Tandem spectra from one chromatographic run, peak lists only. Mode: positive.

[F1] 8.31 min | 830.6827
MZ | Rel. Int.
184.0733 | 14
185.0770 | 2
186.0766 | 1
264.2694 | 1
265.2696 | 1
630.6432 | 1
632.6194 | 2
632.6455 | 2
634.6439 | 1
649.6396 | 1
650.6225 | 2
668.6744 | 1
689.5988 | 1
763.6260 | 1
764.6236 | 1
772.5678 | 2
772.6136 | 4
772.6484 | 1
779.6151 | 1
787.5564 | 5
812.6516 | 2
812.6939 | 8
821.7041 | 3
822.7306 | 2
823.6534 | 2
823.7356 | 2
828.0511 | 1
830.6937 | 100

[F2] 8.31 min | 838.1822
MZ | Rel. Int.
654.6158 | 65
655.6194 | 41
778.6103 | 100
779.6124 | 90
838.1836 | 14

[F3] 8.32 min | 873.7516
MZ | Rel. Int.
184.0745 | 18
815.7015 | 100
873.7537 | 13

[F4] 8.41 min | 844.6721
MZ | Rel. Int.
184.0735 | 14
664.6587 | 2
682.6713 | 5
778.6080 | 1
786.5961 | 25
837.6827 | 4
844.6788 | 100

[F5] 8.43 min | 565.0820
MZ | Rel. Int.
116.9699 | 3
195.0366 | 25
310.9968 | 5
329.0072 | 11
353.0417 | 3
371.0548 | 100
565.0801 | 10

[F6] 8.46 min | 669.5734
MZ | Rel. Int.
59.0630 | 71
195.0389 | 12
370.3713 | 21
578.6502 | 87
578.6834 | 37
609.2538 | 27
652.6027 | 14
669.5657 | 100

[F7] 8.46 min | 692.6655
MZ | Rel. Int.
59.0627 | 12
175.1500 | 1
193.2082 | 1
262.2612 | 1
280.2647 | 1
339.2903 | 2
369.3456 | 4
369.3676 | 1
370.3495 | 2
577.5096 | 1
577.5403 | 4
581.2462 | 2
616.5963 | 7
634.6096 | 2
657.5494 | 2
657.5786 | 1
674.6365 | 10
675.5338 | 2
675.5912 | 1
692.6651 | 100

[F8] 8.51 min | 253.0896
MZ | Rel. Int.
59.0631 | 44
88.9369 | 4
116.9687 | 77
134.9789 | 7
195.0366 | 100
253.0899 | 12

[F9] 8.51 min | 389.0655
MZ | Rel. Int.
116.9684 | 30
134.9784 | 5
195.0365 | 100
371.0528 | 19
389.0652 | 7

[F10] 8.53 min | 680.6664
MZ | Rel. Int.
59.0631 | 18
264.2684 | 2
282.2787 | 1
369.3498 | 1
381.3005 | 5
383.3212 | 3
427.0145 | 1
439.2039 | 1
463.3807 | 1
491.4105 | 1
495.2642 | 5
519.4407 | 1
547.4734 | 1
551.3309 | 4
586.6046 | 1
603.5290 | 2
604.6013 | 5
607.3897 | 5
621.0419 | 2
622.6143 | 1
662.6396 | 1
663.4547 | 17
663.5715 | 1
678.4683 | 1
680.6664 | 100

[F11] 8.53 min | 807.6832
MZ | Rel. Int.
59.0630 | 5
184.0718 | 7
185.0771 | 1
430.3528 | 1
431.3394 | 2
448.3452 | 1
495.4055 | 1
508.4107 | 1
509.4190 | 1
510.4102 | 1
534.4050 | 1
624.4989 | 1
624.5626 | 3
645.6034 | 1
696.3232 | 2
722.4715 | 1
745.5226 | 1
745.5522 | 1
746.6027 | 1
747.5169 | 1
747.6018 | 19
748.5181 | 2
748.5533 | 1
749.5653 | 1
772.4045 | 1
790.6897 | 1
805.0909 | 3
807.6780 | 100

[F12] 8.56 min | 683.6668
MZ | Rel. Int.
59.0620 | 22
60.0652 | 6
264.2672 | 2
341.0206 | 17
355.0760 | 2
371.3504 | 2
496.2533 | 4
554.3533 | 13
579.5298 | 24
579.5587 | 2
586.6080 | 9
604.6072 | 49
604.6544 | 7
605.5727 | 9
610.4203 | 9
622.6003 | 30
665.6354 | 19
666.4424 | 10
670.6057 | 40
670.6246 | 21
683.6630 | 100

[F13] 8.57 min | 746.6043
MZ | Rel. Int.
147.1147 | 3
161.1298 | 2
184.0736 | 6
215.1864 | 2
282.2849 | 1
343.2269 | 3
369.3513 | 36
430.3378 | 14
490.3384 | 2
605.5462 | 3
638.5817 | 1
686.5679 | 2
711.5825 | 1
711.5974 | 1
729.6027 | 1
746.5952 | 100

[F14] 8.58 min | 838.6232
MZ | Rel. Int.
184.0761 | 4
217.0192 | 8
644.5939 | 100
654.6128 | 5
655.6158 | 20
658.6579 | 5
761.4980 | 5
778.5918 | 3
779.6080 | 57
820.6950 | 4
835.9918 | 3

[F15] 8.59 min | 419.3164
MZ | Rel. Int.
71.0884 | 13
85.0993 | 3
85.1037 | 6
127.1499 | 13
149.0233 | 60
153.0528 | 5
167.0343 | 5
195.0355 | 5
232.9887 | 10
253.0877 | 4
275.1561 | 14
275.1711 | 2
293.1825 | 16
298.9389 | 5
298.9514 | 14
299.0231 | 7
314.9859 | 42
315.0016 | 15
317.0085 | 2
359.0338 | 3
361.2206 | 5
384.2639 | 11
384.3293 | 22
402.3457 | 11
419.3220 | 100

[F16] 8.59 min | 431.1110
MZ | Rel. Int.
116.9682 | 16
134.9794 | 3
195.0364 | 65
237.0829 | 100
431.1080 | 11

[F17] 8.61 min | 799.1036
MZ | Rel. Int.
59.0626 | 5
217.0185 | 57
393.0435 | 3
411.0476 | 100
587.0604 | 6
605.0712 | 30
799.1031 | 13

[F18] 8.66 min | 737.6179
MZ | Rel. Int.
59.0627 | 3
179.0028 | 1
263.2538 | 3
284.2878 | 3
369.3528 | 2
370.3552 | 1
431.2812 | 2
432.2809 | 2
450.2945 | 2
467.1813 | 2
579.4944 | 3
579.5327 | 15
579.5585 | 6
602.5966 | 1
620.6314 | 3
630.6086 | 4
632.6193 | 9
632.6422 | 10
638.6104 | 2
650.6245 | 4
650.6469 | 13
650.6923 | 1
679.4033 | 1
684.5687 | 2
702.5482 | 7
702.5931 | 3
720.6060 | 3
737.6237 | 100

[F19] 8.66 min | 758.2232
MZ | Rel. Int.
147.0660 | 1
184.0734 | 8
207.0301 | 1
221.0848 | 3
266.9926 | 1
267.0086 | 1
281.0507 | 16
283.2902 | 1
295.1037 | 1
299.0596 | 2
326.9726 | 1
341.0183 | 9
355.0709 | 6
369.1232 | 1
415.0378 | 5
429.0874 | 9
475.0050 | 1
503.1078 | 13
741.1825 | 1
741.5123 | 1
741.5331 | 1
755.8107 | 1
756.1382 | 1
758.2217 | 100

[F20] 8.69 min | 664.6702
MZ | Rel. Int.
59.0621 | 14
264.2711 | 4
278.2849 | 13
279.2891 | 21
280.2965 | 7
296.2997 | 3
297.2998 | 5
369.3564 | 7
370.3587 | 5
411.0481 | 5
439.2097 | 5
496.2711 | 12
552.3318 | 9
605.0485 | 4
606.6165 | 5
607.4064 | 3
608.3994 | 16
628.6149 | 10
628.6470 | 7
629.5274 | 19
629.5687 | 5
646.6395 | 100
647.5307 | 11
647.5601 | 6
647.6619 | 5

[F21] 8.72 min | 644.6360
MZ | Rel. Int.
252.2737 | 2
264.2657 | 16
266.2722 | 1
278.2874 | 7
296.2937 | 4
370.3279 | 1
450.9867 | 1
481.4499 | 2
524.9858 | 3
606.5903 | 2
606.6208 | 2
609.5362 | 1
614.6462 | 1
626.6144 | 2
626.6427 | 3
644.6273 | 100

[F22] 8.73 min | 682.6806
MZ | Rel. Int.
59.0628 | 20
264.2715 | 5
265.2674 | 3
294.9945 | 7
297.2458 | 4
300.3000 | 4
310.0146 | 3
369.3525 | 24
371.3537 | 6
440.1963 | 7
493.3881 | 5
496.2692 | 12
496.2945 | 4
579.5565 | 8
609.3865 | 16
619.6306 | 14
623.0513 | 4
624.6217 | 10
637.6344 | 8
647.5784 | 6
650.6143 | 7
665.4603 | 77
682.6714 | 100

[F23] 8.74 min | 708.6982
MZ | Rel. Int.
59.0625 | 10
385.3456 | 4
386.1245 | 2
386.3422 | 1
387.3457 | 2
387.3665 | 1
410.3227 | 1
413.3609 | 3
575.4781 | 1
587.0571 | 3
593.5061 | 3
593.5365 | 9
593.5679 | 3
593.5876 | 2
605.0566 | 1
607.3952 | 5
650.6341 | 1
650.6665 | 5
673.5864 | 3
691.4871 | 7
691.5186 | 2
691.5836 | 3
708.6966 | 100

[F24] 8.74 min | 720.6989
MZ | Rel. Int.
59.0627 | 10
135.1184 | 2
184.0749 | 7
254.0769 | 1
317.2163 | 3
335.2264 | 4
369.3505 | 19
370.3668 | 1
579.5320 | 37
644.6120 | 3
644.6415 | 3
662.6226 | 1
703.5670 | 4
720.6964 | 100

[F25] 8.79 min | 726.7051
MZ | Rel. Int.
59.0618 | 6
59.0664 | 5
88.0762 | 8
149.1361 | 9
337.2780 | 6
357.1932 | 6
357.2038 | 12
358.2217 | 10
369.3448 | 19
370.3524 | 29
371.3535 | 31
453.3529 | 7
467.4002 | 9
543.5082 | 10
611.5414 | 10
621.6452 | 4
628.6098 | 6
644.5915 | 8
667.4937 | 5
668.6105 | 14
668.6329 | 20
685.4240 | 7
685.4570 | 12
708.5780 | 10
709.5260 | 4
709.6182 | 10
724.1967 | 5
726.6989 | 100

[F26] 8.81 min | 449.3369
MZ | Rel. Int.
59.0625 | 100
116.9725 | 22
195.0351 | 37
196.0421 | 18
255.0990 | 7
344.9834 | 8
350.1839 | 4
373.0497 | 4
431.0115 | 5

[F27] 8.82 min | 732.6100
MZ | Rel. Int.
95.0861 | 2
99.0803 | 1
184.0762 | 18
263.2360 | 1
337.2808 | 4
363.2486 | 2
369.3537 | 10
433.3264 | 20
435.3537 | 23
437.3607 | 19
441.4017 | 3
491.4034 | 6
515.4249 | 4
538.5250 | 3
599.4794 | 7
599.5077 | 6
599.5416 | 4
697.5336 | 2
714.5833 | 4
715.5079 | 4
715.5975 | 8
715.6114 | 5
715.6324 | 4
732.6157 | 100

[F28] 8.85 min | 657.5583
MZ | Rel. Int.
59.0636 | 6
240.2402 | 3
355.2788 | 8
355.2948 | 5
356.2874 | 15
383.3167 | 73
384.3189 | 100
411.3529 | 13
412.3541 | 16
439.3811 | 7
440.3846 | 16
468.4111 | 7
523.4631 | 3
524.4765 | 21
551.4872 | 6
551.5065 | 8
552.5107 | 67
580.5333 | 8
592.3862 | 12
622.4254 | 5
640.4193 | 3

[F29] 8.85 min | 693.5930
MZ | Rel. Int.
59.0638 | 10
195.0377 | 2
296.1842 | 2
338.2807 | 7
370.3614 | 2
393.3849 | 7
457.3564 | 8
583.4747 | 6
595.4864 | 3
596.2357 | 6
618.0388 | 6
635.4964 | 6
635.5275 | 48
635.5587 | 9
635.5754 | 8
658.5844 | 9
675.6346 | 13
693.5870 | 100

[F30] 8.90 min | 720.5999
MZ | Rel. Int.
59.0626 | 4
184.0731 | 6
335.2174 | 9
369.3517 | 100
579.5341 | 33
621.6422 | 6
685.6663 | 3
703.5576 | 10
703.5836 | 3
703.6044 | 5

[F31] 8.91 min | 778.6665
MZ | Rel. Int.
88.0769 | 2
100.1125 | 3
193.0150 | 2
221.0486 | 10
237.0466 | 3
425.3315 | 2
461.2876 | 4
473.3337 | 13
479.3105 | 2
481.3757 | 2
491.3429 | 6
725.5934 | 4
725.6194 | 3
731.5838 | 2
743.6187 | 53
743.6742 | 2
761.6533 | 9
778.6618 | 100

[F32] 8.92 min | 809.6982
MZ | Rel. Int.
184.0733 | 11
310.3088 | 4
385.2728 | 3
433.3523 | 5
496.4443 | 4
536.4515 | 3
563.4800 | 3
616.1734 | 5
622.4763 | 3
626.5165 | 6
626.5820 | 10
647.5723 | 5
672.6357 | 4
748.5972 | 5
749.4960 | 5
749.6181 | 100
750.5131 | 16
750.5706 | 26
792.5469 | 3
792.7066 | 5

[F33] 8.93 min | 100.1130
MZ | Rel. Int.
53.0425 | 4
55.0572 | 100
83.0876 | 76
100.1146 | 53

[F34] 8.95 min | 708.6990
MZ | Rel. Int.
59.0631 | 29
264.2699 | 3
409.3332 | 3
411.3480 | 5
463.3777 | 2
491.4097 | 2
519.4437 | 2
547.4720 | 2
575.5103 | 1
603.5367 | 1
632.6364 | 11
650.6431 | 2
706.4349 | 1
708.6953 | 100

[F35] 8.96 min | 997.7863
MZ | Rel. Int.
429.3726 | 60
430.3799 | 8
445.3684 | 37
488.4337 | 2
503.4235 | 2
504.4333 | 3
939.7462 | 3
997.7844 | 100

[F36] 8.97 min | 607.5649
MZ | Rel. Int.
195.0376 | 2
217.0171 | 7
413.2553 | 1
413.2694 | 4
413.3011 | 1
607.5659 | 100

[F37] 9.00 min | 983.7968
MZ | Rel. Int.
307.2959 | 4
429.3737 | 28
445.3661 | 100
485.4109 | 4
503.4226 | 14
789.6071 | 5
983.8016 | 92

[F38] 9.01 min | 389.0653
MZ | Rel. Int.
116.9686 | 33
134.9800 | 4
195.0367 | 100
371.0557 | 20
389.0671 | 7

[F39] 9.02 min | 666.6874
MZ | Rel. Int.
59.0625 | 12
116.9748 | 2
147.1209 | 3
161.1417 | 4
189.1550 | 2
195.0338 | 3
237.0716 | 2
247.2495 | 2
265.2722 | 2
278.2760 | 2
279.2873 | 6
298.2963 | 2
311.2982 | 3
369.3530 | 51
537.9832 | 2
610.3998 | 11
630.6495 | 8
631.5392 | 11
648.6579 | 37
649.3505 | 5
666.6831 | 100

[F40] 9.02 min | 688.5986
MZ | Rel. Int.
59.0652 | 1
432.3524 | 4
483.3824 | 2
483.4022 | 2
501.2589 | 1
637.4012 | 2
653.5326 | 1
670.6200 | 1
671.4883 | 1
688.5967 | 100

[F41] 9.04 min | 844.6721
MZ | Rel. Int.
116.9677 | 3
184.0727 | 7
195.0362 | 41
632.6345 | 2
784.6106 | 2
786.6014 | 14
844.6837 | 100

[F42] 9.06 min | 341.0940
MZ | Rel. Int.
59.0614 | 14
144.0418 | 7
146.0589 | 7
151.0537 | 6
152.0603 | 5
152.0735 | 11
154.0204 | 5
160.9987 | 11
165.0687 | 12
166.0823 | 7
171.0578 | 28
198.9838 | 4
214.9578 | 4
217.0232 | 13
221.0289 | 6
228.0914 | 10
229.0361 | 12
233.0385 | 6
247.0400 | 6
258.9627 | 9
259.0668 | 100
259.0978 | 8
265.0690 | 5
280.9134 | 8
280.9790 | 15
280.9974 | 5
281.0548 | 18
282.0014 | 5

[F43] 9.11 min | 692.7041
MZ | Rel. Int.
59.0626 | 12
195.0353 | 1
284.2946 | 3
339.2878 | 1
368.3927 | 2
369.3564 | 4
498.5423 | 1
577.5047 | 2
577.5266 | 1
611.2772 | 2
634.6353 | 6
634.6547 | 6
657.5961 | 3
674.6464 | 1
674.6885 | 3
675.6281 | 2
692.7051 | 100

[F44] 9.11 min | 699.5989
MZ | Rel. Int.
120.9668 | 2
253.2526 | 3
366.3287 | 2
369.3559 | 4
370.3561 | 7
371.3566 | 6
429.2847 | 3
429.3030 | 3
447.2483 | 2
579.5292 | 40
601.4319 | 2
601.5182 | 60
617.5234 | 2
681.6717 | 2
682.5425 | 2
697.3568 | 2
699.5928 | 100

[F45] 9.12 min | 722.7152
MZ | Rel. Int.
59.0628 | 12
278.2860 | 1
369.3543 | 2
371.3487 | 1
397.2712 | 1
398.2847 | 1
425.3606 | 2
425.3918 | 1
452.2174 | 1
463.3806 | 1
477.3993 | 1
491.4105 | 1
494.5185 | 1
505.4122 | 1
519.4418 | 1
547.4794 | 1
561.4833 | 2
607.5497 | 2
607.5769 | 1
623.6472 | 1
635.6649 | 1
646.6394 | 4
664.6735 | 1
687.6144 | 1
704.6832 | 3
705.5042 | 2
720.4017 | 1
722.7127 | 100

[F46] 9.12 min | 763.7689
MZ | Rel. Int.
184.0732 | 7
264.2664 | 8
278.2836 | 13
282.2742 | 3
628.6379 | 10
646.6468 | 100
664.6666 | 31

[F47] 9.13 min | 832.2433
MZ | Rel. Int.
184.0749 | 6
221.0847 | 4
281.0497 | 10
299.0652 | 1
341.0201 | 2
355.0696 | 32
359.0236 | 1
415.0359 | 4
429.0813 | 3
429.1010 | 4
449.3201 | 2
503.1105 | 6
577.1387 | 1
600.4972 | 3
601.5063 | 1
649.4971 | 1
772.6178 | 2
773.4890 | 1
773.5243 | 3
815.1979 | 3
832.2412 | 100

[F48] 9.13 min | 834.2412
MZ | Rel. Int.
184.0716 | 10
207.0354 | 3
221.0866 | 4
281.0499 | 2
282.0487 | 3
355.0701 | 13
356.0739 | 8
357.0762 | 4
417.0364 | 3
429.0862 | 4
431.0797 | 3
505.0910 | 3
523.4853 | 6
535.4348 | 3
561.4430 | 7
561.4631 | 2
589.4879 | 4
651.5382 | 4
715.4438 | 2
734.3246 | 2
775.5440 | 2
798.3131 | 2
804.5979 | 2
817.2294 | 2
817.5947 | 5
817.6630 | 8
817.7067 | 5
834.2379 | 100

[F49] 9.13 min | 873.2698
MZ | Rel. Int.
59.0627 | 31
116.9681 | 7
184.0740 | 51
185.0744 | 6
195.0360 | 100
576.4615 | 15
576.5021 | 15
599.4659 | 11
750.9971 | 17
758.5851 | 8
813.3849 | 17
813.5640 | 4
814.5989 | 13
814.6279 | 7
815.6818 | 13
815.6987 | 22
821.0384 | 9
856.6824 | 4

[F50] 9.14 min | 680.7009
MZ | Rel. Int.
59.0626 | 4
367.3344 | 3
369.3521 | 29
439.2044 | 4
495.2671 | 19
551.3312 | 22
607.3904 | 30
620.5164 | 4
645.5627 | 6
663.4536 | 100
680.7013 | 26

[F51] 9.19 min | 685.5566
MZ | Rel. Int.
183.1772 | 3
239.2406 | 4
317.2179 | 7
355.0772 | 3
369.3544 | 17
383.3202 | 13
384.3237 | 8
411.3466 | 69
412.3501 | 100
426.3590 | 3
430.0822 | 3
439.3803 | 37
440.3828 | 64
467.4089 | 30
468.4105 | 74
495.4254 | 6
495.4492 | 10
496.4452 | 43
523.4661 | 9
524.4707 | 51
551.5082 | 4
552.5092 | 42
552.5571 | 3
668.4161 | 3
683.3923 | 3
683.4385 | 4

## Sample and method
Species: Homo sapiens
Study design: Plasma from patients with treatment-resistant depression undergoing electroconvulsive therapy was profiled by untargeted LC-MS. Samples were taken before the first ECT treatment and about 3 weeks later, before the tenth treatment, to look for biomarkers of treatment response.
Material: blood plasma
Clinical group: treatment-resistant depression
Method: QTOF positive mode
Treatment: electroconvulsive therapy
Time: baseline before first ECT
Project: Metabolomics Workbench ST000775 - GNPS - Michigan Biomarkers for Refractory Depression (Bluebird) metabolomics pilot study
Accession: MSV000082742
